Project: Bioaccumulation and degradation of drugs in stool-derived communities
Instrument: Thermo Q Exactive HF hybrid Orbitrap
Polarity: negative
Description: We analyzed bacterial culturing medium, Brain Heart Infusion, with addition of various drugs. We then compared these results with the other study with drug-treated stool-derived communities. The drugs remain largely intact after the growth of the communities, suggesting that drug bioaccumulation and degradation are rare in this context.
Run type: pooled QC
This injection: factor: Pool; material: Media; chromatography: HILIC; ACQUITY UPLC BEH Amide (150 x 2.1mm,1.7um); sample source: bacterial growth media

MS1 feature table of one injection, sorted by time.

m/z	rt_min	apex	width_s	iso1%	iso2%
366.152	0.67	3.5e5	6	-	-
322.105	0.67	2.1e5	3	-	-
241.833	0.67	1.8e5	3	-	-
185.865	0.67	1.7e5	6	-	-
208.856	0.67	1.6e5	6	-	-
334.126	0.67	1.3e5	5	-	-
131.034	0.67	1.0e6	3	-	-
168.886	0.68	1.0e6	5	-	-
290.869	0.68	8.3e5	4	-	-
224.909	0.68	6.5e5	5	-	-
195.935	0.68	6.0e5	5	-	-
264.088	0.68	5.4e5	5	15	-
186.897	0.68	3.9e5	5	-	-
103.919	0.68	2.9e5	4	-	-
195.953	0.68	2.6e5	5	-	-
240.902	0.68	2.6e5	5	-	-
204.070	0.68	2.5e5	7	-	-
141.055	0.68	2.5e5	3	-	-
163.928	0.68	2.1e5	5	-	-
404.105	0.68	1.8e5	7	-	-
315.099	0.68	1.6e5	11	-	-
308.967	0.68	1.5e5	5	-	-
265.847	0.68	1.5e5	4	-	-
364.173	0.68	1.4e5	5	-	-
114.055	0.69	8.2e5	10	-	-
212.884	0.69	6.6e5	5	-	-
320.110	0.69	4.2e5	6	-	-
122.893	0.69	3.5e5	5	-	-
170.884	0.69	3.0e5	6	-	-
121.076	0.69	2.7e5	3	-	-
292.896	0.69	2.7e5	4	-	-
162.939	0.69	2.5e5	5	-	-
149.912	0.69	1.8e5	4	-	-
112.971	0.69	1.8e5	6	-	-
60.475	0.69	1.7e5	5	-	-
60.474	0.69	1.6e5	5	-	-
244.119	0.69	1.6e5	10	-	-
249.922	0.69	1.4e5	4	-	-
266.051	0.69	1.4e5	5	-	-
188.894	0.69	1.3e5	5	-	-
204.932	0.69	1.3e5	5	-	-
239.904	0.70	1.3e6	5	-	-
248.922	0.70	9.9e5	6	-	-
207.918	0.70	6.4e5	5	-	-
102.985	0.70	5.5e5	4	-	-
337.993	0.70	4.4e5	5	-	-
245.895	0.70	3.6e5	5	-	-
232.028	0.70	3.1e5	7	-	-
213.916	0.70	2.9e5	5	-	-
351.918	0.70	2.2e5	5	-	-
180.030	0.70	1.8e5	13	-	-
111.007	0.70	1.5e5	5	-	-
321.003	0.70	1.3e5	4	-	-
230.103	0.70	1.5e6	5	12	-
124.040	0.70	1.3e6	6	6	-
239.067	0.70	9.7e5	2	12	-
149.027	0.70	9.2e5	6	-	-
221.078	0.70	3.7e5	3	-	-
349.116	0.70	2.9e5	5	-	-
184.007	0.70	2.3e5	8	-	-
126.055	0.70	1.9e5	5	-	-
231.943	0.70	1.6e5	4	-	-
272.076	0.70	1.5e5	5	-	-
63.992	0.70	1.4e5	6	-	-
253.047	0.70	1.3e5	4	-	-
265.104	0.71	8.3e5	5	11	-
411.131	0.71	3.6e5	6	32	-
272.093	0.71	2.9e5	10	-	-
269.078	0.71	2.9e5	5	-	-
255.822	0.71	2.3e5	8	-	-
388.136	0.71	2.2e5	6	-	-
256.065	0.71	1.8e5	6	-	-
224.827	0.71	1.6e5	5	-	-
140.017	0.71	1.4e5	8	-	-
111.008	0.72	4.4e5	3	-	-
153.019	0.72	3.1e5	4	-	-
290.009	0.72	1.9e5	4	-	-
243.060	0.72	1.8e5	3	-	-
85.029	0.72	1.6e5	4	-	-
385.993	0.72	1.6e5	5	-	-
590.247	0.72	1.5e5	4	-	-
222.830	0.72	1.4e5	5	-	-
316.102	0.72	1.3e5	8	-	-
190.050	0.72	5.7e5	7	-	-
168.041	0.72	4.8e5	3	-	-
405.199	0.72	2.3e5	5	-	-
171.946	0.72	2.1e5	3	-	-
102.055	0.72	1.7e5	3	-	-
362.157	0.72	1.7e5	5	-	-
343.126	0.72	1.6e5	3	-	-
207.008	0.72	1.4e5	15	-	-
100.076	0.72	1.3e5	2	-	-
188.949	0.73	1.1e6	3	-	-
187.042	0.73	9.1e5	2	-	-
375.189	0.73	7.0e5	6	18	-
128.017	0.73	6.8e5	5	-	-
157.011	0.73	5.0e5	3	-	-
186.045	0.73	2.7e5	2	-	-
112.040	0.73	2.2e5	4	-	-
232.975	0.73	1.9e5	2	-	-
352.118	0.73	1.6e5	5	-	-
255.062	0.73	1.4e5	5	-	-
209.066	0.74	4.5e5	3	-	-
144.959	0.74	2.9e5	3	-	-
179.001	0.74	2.1e5	4	-	-
394.141	0.74	2.0e5	7	-	-
280.130	0.74	2.0e5	4	-	-
99.008	0.74	1.5e5	5	-	-
417.199	0.74	1.5e5	5	-	-
218.013	0.74	9.0e5	3	-	-
292.115	0.74	3.6e5	3	-	-
320.074	0.74	2.7e5	5	-	-
197.093	0.74	1.7e5	10	-	-
299.089	0.74	1.4e5	5	-	-
306.095	0.74	1.3e5	5	-	-
175.061	0.75	6.7e5	7	-	-
175.097	0.75	5.4e5	3	-	-
125.035	0.75	5.2e5	5	-	-
216.056	0.75	4.5e5	3	-	-
184.097	0.75	4.0e5	4	-	-
152.035	0.75	3.1e5	6	-	-
268.060	0.75	3.1e5	3	-	-
89.040	0.75	2.3e5	3	-	-
190.017	0.75	2.2e5	6	-	-
385.189	0.75	2.0e5	5	-	-
170.045	0.75	1.8e5	5	-	-
242.093	0.75	1.6e5	6	-	-
295.130	0.75	1.4e5	5	-	-
305.216	0.75	1.3e5	12	-	-
119.034	0.76	1.3e6	4	-	-
94.994	0.76	1.2e6	4	-	-
250.072	0.76	7.5e5	4	-	-
246.067	0.76	7.4e5	2	-	-
71.013	0.76	5.8e5	4	-	-
527.251	0.76	5.1e5	4	29	-
290.034	0.76	3.7e5	5	-	-
286.120	0.76	3.4e5	6	-	-
342.172	0.76	2.9e5	2	-	-
332.125	0.76	2.8e5	6	-	-
159.007	0.76	2.5e5	6	-	-
249.098	0.76	2.3e5	3	-	-
277.184	0.76	2.0e5	5	-	-
291.200	0.76	1.9e5	8	-	-
317.078	0.76	1.7e5	3	-	-
297.146	0.76	1.6e5	5	-	-
228.088	0.76	1.5e5	4	-	-
157.008	0.76	1.5e5	3	-	-
281.026	0.76	1.4e5	6	-	-
175.002	0.76	1.4e5	3	-	-
274.986	0.76	1.4e5	9	-	-
343.924	0.76	1.4e5	3	-	-
250.108	0.77	8.1e5	4	20	-
245.093	0.77	6.5e5	4	13	-
155.011	0.77	4.1e5	3	-	-
303.125	0.77	4.0e5	3	-	-
147.026	0.77	3.4e5	4	-	-
183.125	0.77	2.8e5	2	-	-
303.084	0.77	2.5e5	7	-	-
91.054	0.77	1.6e5	6	-	-
82.953	0.77	1.3e6	4	-	-
87.044	0.77	8.7e5	2	-	-
243.099	0.77	3.7e5	10	-	-
160.841	0.77	2.8e5	7	-	-
386.198	0.77	2.0e5	3	-	-
216.930	0.78	3.3e5	3	-	-
411.103	0.78	3.0e5	4	-	-
230.960	0.78	2.7e5	2	-	-
145.031	0.78	1.7e5	5	-	-
289.141	0.78	1.5e5	8	-	-
345.135	0.78	1.5e5	4	-	-
127.000	0.79	3.2e5	8	-	-
173.056	0.79	2.5e5	2	-	-
348.170	0.79	1.4e5	3	-	-
174.077	0.79	1.4e6	2	-	-
267.099	0.79	1.3e6	4	13	-
496.283	0.79	2.7e5	3	-	-
358.168	0.79	2.7e5	3	-	-
308.955	0.79	1.6e5	5	-	-
213.124	0.79	1.6e5	6	-	-
245.049	0.79	1.6e5	4	-	-
253.002	0.80	1.2e6	3	-	-
376.157	0.80	8.7e5	4	23	-
251.070	0.80	7.3e5	5	-	-
329.013	0.80	6.8e5	5	-	-
255.135	0.80	6.2e5	5	-	-
232.119	0.80	6.1e5	3	-	-
189.040	0.80	3.6e5	6	-	-
317.125	0.80	3.2e5	5	-	-
297.075	0.80	3.1e5	4	-	-
441.168	0.80	2.3e5	3	-	-
184.090	0.80	2.2e5	4	-	-
229.083	0.80	1.8e5	7	-	-
274.093	0.80	1.7e5	11	-	-
315.156	0.80	1.7e5	8	-	-
240.088	0.80	1.6e5	6	-	-
293.055	0.80	1.6e5	5	-	-
299.016	0.80	1.5e5	6	-	-
137.035	0.80	1.3e5	5	-	-
309.101	0.81	1.3e6	4	13	-
84.950	0.81	7.6e5	7	-	-
156.030	0.81	3.8e5	2	-	-
208.061	0.81	3.6e5	5	-	-
324.010	0.81	3.3e5	5	-	-
195.077	0.81	3.2e5	3	-	-
257.078	0.81	3.0e5	5	-	-
237.040	0.81	2.8e5	5	-	-
187.061	0.81	2.4e5	6	-	-
246.078	0.81	2.3e5	7	-	-
420.182	0.81	2.3e5	4	-	-
169.017	0.81	2.2e5	4	-	-
221.056	0.81	2.0e5	3	-	-
154.050	0.81	1.8e5	6	-	-
215.055	0.81	1.7e5	5	-	-
188.002	0.81	1.6e5	2	-	-
193.053	0.81	1.5e5	6	-	-
241.041	0.81	1.3e5	5	-	-
301.141	0.81	9.3e5	5	-	-
389.154	0.81	7.0e5	4	-	-
219.059	0.81	6.9e5	4	-	-
201.088	0.81	5.5e5	5	-	-
153.041	0.81	5.0e5	4	-	-
157.050	0.81	4.6e5	14	-	-
362.141	0.81	4.2e5	3	-	-
283.007	0.81	3.9e5	6	-	-
184.079	0.81	3.4e5	4	-	-
366.166	0.81	3.1e5	3	-	-
467.097	0.81	2.7e5	4	-	-
233.012	0.81	2.6e5	5	-	-
491.252	0.81	2.5e5	5	-	-
260.078	0.81	2.3e5	4	-	-
132.867	0.81	2.3e5	9	-	-
427.224	0.81	2.1e5	3	-	-
454.006	0.81	1.8e5	2	-	-
285.182	0.81	1.8e5	3	-	-
179.038	0.81	1.8e5	4	-	-
157.014	0.81	1.6e5	4	-	-
439.256	0.81	1.6e5	4	-	-
285.146	0.81	1.4e5	7	-	-
196.061	0.82	1.4e6	4	16	-
216.087	0.82	1.4e6	7	-	-
374.144	0.82	8.4e5	3	22	-
243.135	0.82	8.1e5	5	-	-
151.006	0.82	7.9e5	5	-	-
231.087	0.82	6.2e5	6	-	-
127.039	0.82	5.2e5	12	-	-
194.045	0.82	4.6e5	5	-	-
328.156	0.82	3.9e5	3	-	-
197.056	0.82	3.6e5	3	-	-
217.108	0.82	3.6e5	4	-	-
357.167	0.82	3.4e5	9	-	-
138.055	0.82	3.2e5	14	-	-
227.089	0.82	2.8e5	5	-	-
509.209	0.82	2.6e5	3	-	-
232.028	0.82	2.2e5	4	-	-
370.016	0.82	2.2e5	6	-	-
201.076	0.82	2.1e5	8	-	-
372.182	0.82	2.0e5	2	-	-
255.018	0.82	2.0e5	3	-	-
274.130	0.82	1.8e5	10	-	-
457.068	0.82	1.8e5	4	-	-
94.029	0.82	1.6e5	3	-	-
316.119	0.82	1.6e5	6	-	-
154.087	0.82	1.4e5	5	-	-
335.126	0.82	1.3e5	8	-	-
480.172	0.83	8.8e5	4	26	-
331.156	0.83	6.6e5	3	23	-
295.110	0.83	6.2e5	3	-	-
112.016	0.83	5.3e5	4	-	-
425.209	0.83	4.8e5	5	37	-
256.950	0.83	4.0e5	4	-	-
410.210	0.83	4.0e5	3	-	-
248.060	0.83	3.7e5	5	-	-
413.209	0.83	2.3e5	3	-	-
266.115	0.83	2.3e5	3	-	-
354.082	0.83	2.2e5	2	-	-
269.151	0.83	2.2e5	8	-	-
315.922	0.83	2.1e5	8	-	-
133.050	0.83	2.0e5	8	-	-
365.024	0.83	1.7e5	5	-	-
340.188	0.83	1.6e5	9	-	-
179.034	0.83	1.6e5	9	-	-
311.125	0.83	1.6e5	4	-	-
282.019	0.83	1.5e5	2	-	-
117.928	0.83	1.3e5	8	-	-
424.225	0.83	3.2e5	3	-	-
246.991	0.83	3.0e5	3	-	-
290.107	0.83	2.5e5	5	-	-
149.024	0.83	2.4e5	6	-	-
168.066	0.83	2.2e5	7	-	-
72.775	0.83	1.6e5	3	-	-
239.997	0.83	1.6e5	5	-	-
303.109	0.83	1.4e5	6	-	-
273.146	0.83	1.4e5	5	-	-
79.956	0.83	1.4e5	8	-	-
96.969	0.83	1.3e5	3	-	-
229.119	0.84	1.2e6	9	15	-
342.203	0.84	1.1e6	6	23	-
173.062	0.84	3.7e5	5	-	-
182.028	0.84	3.5e5	9	-	-
200.056	0.84	3.4e5	3	-	-
102.019	0.84	3.1e5	5	-	-
171.029	0.84	3.1e5	6	-	-
217.065	0.84	3.0e5	4	-	-
303.099	0.84	3.0e5	5	-	-
325.141	0.84	2.3e5	9	-	-
444.156	0.84	2.0e5	2	-	-
217.071	0.84	1.9e5	7	-	-
218.997	0.84	1.8e5	5	-	-
230.067	0.84	1.8e5	4	-	-
155.001	0.84	1.7e5	4	-	-
246.044	0.84	1.7e5	2	-	-
286.177	0.84	1.6e5	5	-	-
72.774	0.84	1.6e5	3	-	-
228.087	0.84	1.6e5	3	-	-
248.093	0.84	1.5e5	4	-	-
297.109	0.84	1.4e5	7	-	-
117.018	0.85	1.5e6	3	-	-
231.077	0.85	8.5e5	5	20	-
425.173	0.85	5.7e5	3	-	-
254.067	0.85	5.4e5	3	-	-
210.016	0.85	5.0e5	19	-	-
148.043	0.85	2.2e5	7	-	-
112.964	0.85	1.8e5	4	-	-
308.081	0.85	1.7e5	5	-	-
199.072	0.85	1.7e5	9	-	-
304.048	0.85	1.7e5	6	-	-
456.194	0.85	1.6e5	3	-	-
397.120	0.85	1.4e5	3	-	-
257.067	0.85	4.5e5	7	-	-
186.077	0.85	3.2e5	8	-	-
215.067	0.85	2.7e5	3	-	-
247.109	0.85	2.1e5	4	-	-
361.096	0.85	1.9e5	3	-	-
467.082	0.85	1.6e5	3	-	-
412.082	0.85	1.6e5	3	-	-
432.145	0.85	1.6e5	3	-	-
169.050	0.85	1.5e5	10	-	-
234.061	0.85	1.4e5	2	-	-
487.144	0.85	1.3e5	3	-	-
144.943	0.85	1.3e5	5	-	-
325.119	0.86	1.3e6	6	19	-
332.059	0.86	9.0e5	5	12	37
194.996	0.86	5.8e5	8	-	-
296.082	0.86	5.3e5	5	-	-
75.008	0.86	3.5e5	10	-	-
262.096	0.86	3.5e5	5	-	-
304.079	0.86	3.3e5	5	-	-
279.057	0.86	3.2e5	6	-	-
288.109	0.86	3.2e5	7	-	-
167.034	0.86	3.0e5	8	-	-
135.010	0.86	2.0e5	7	-	-
123.044	0.86	1.9e5	11	-	-
389.052	0.87	4.9e5	8	-	-
129.019	0.87	4.0e5	7	-	-
237.088	0.87	2.1e5	3	-	-
359.078	0.87	1.8e5	3	-	-
173.926	0.87	1.6e5	5	-	-
134.046	0.87	8.5e5	4	-	-
114.019	0.87	5.8e5	6	-	-
182.045	0.87	5.3e5	8	-	-
253.083	0.87	3.7e5	6	-	-
243.081	0.87	3.3e5	3	-	-
601.159	0.87	2.5e5	3	-	-
105.016	0.87	1.4e5	3	-	-
139.051	0.87	1.4e5	5	-	-
272.125	0.88	7.3e5	5	-	-
143.045	0.88	1.9e5	7	-	-
538.209	0.89	5.5e5	4	32	-
567.247	0.89	2.1e5	3	-	-
272.104	0.90	1.3e6	5	17	-
468.247	0.90	1.1e6	5	26	-
318.110	0.90	1.0e6	5	17	-
169.061	0.90	9.7e5	5	-	-
277.060	0.90	8.4e5	6	-	-
341.044	0.90	8.3e5	4	16	-
355.076	0.90	5.4e5	3	-	-
261.108	0.90	1.9e5	4	-	-
310.112	0.90	1.7e5	2	-	-
242.093	0.90	1.6e5	5	-	-
514.231	0.90	5.1e5	4	35	-
169.098	0.90	2.3e5	4	-	-
219.077	0.91	7.8e5	5	-	-
483.212	0.91	7.6e5	3	23	-
242.117	0.91	4.4e5	5	-	-
276.112	0.91	3.9e5	10	-	-
204.088	0.91	2.9e5	3	-	-
306.110	0.91	1.9e5	4	-	-
386.194	0.91	1.5e5	6	-	-
260.104	0.92	1.5e6	5	-	-
309.109	0.92	1.3e6	5	-	-
482.262	0.92	1.2e6	5	17	-
286.141	0.92	9.5e5	5	15	-
60.279	0.92	6.0e5	5	-	-
60.280	0.92	5.8e5	5	-	-
197.129	0.92	5.2e5	5	-	-
248.078	0.92	3.3e5	7	-	-
181.098	0.92	3.1e5	4	-	-
386.157	0.92	2.9e5	4	-	-
517.231	0.92	2.6e5	3	-	-
386.114	0.92	2.5e5	2	-	-
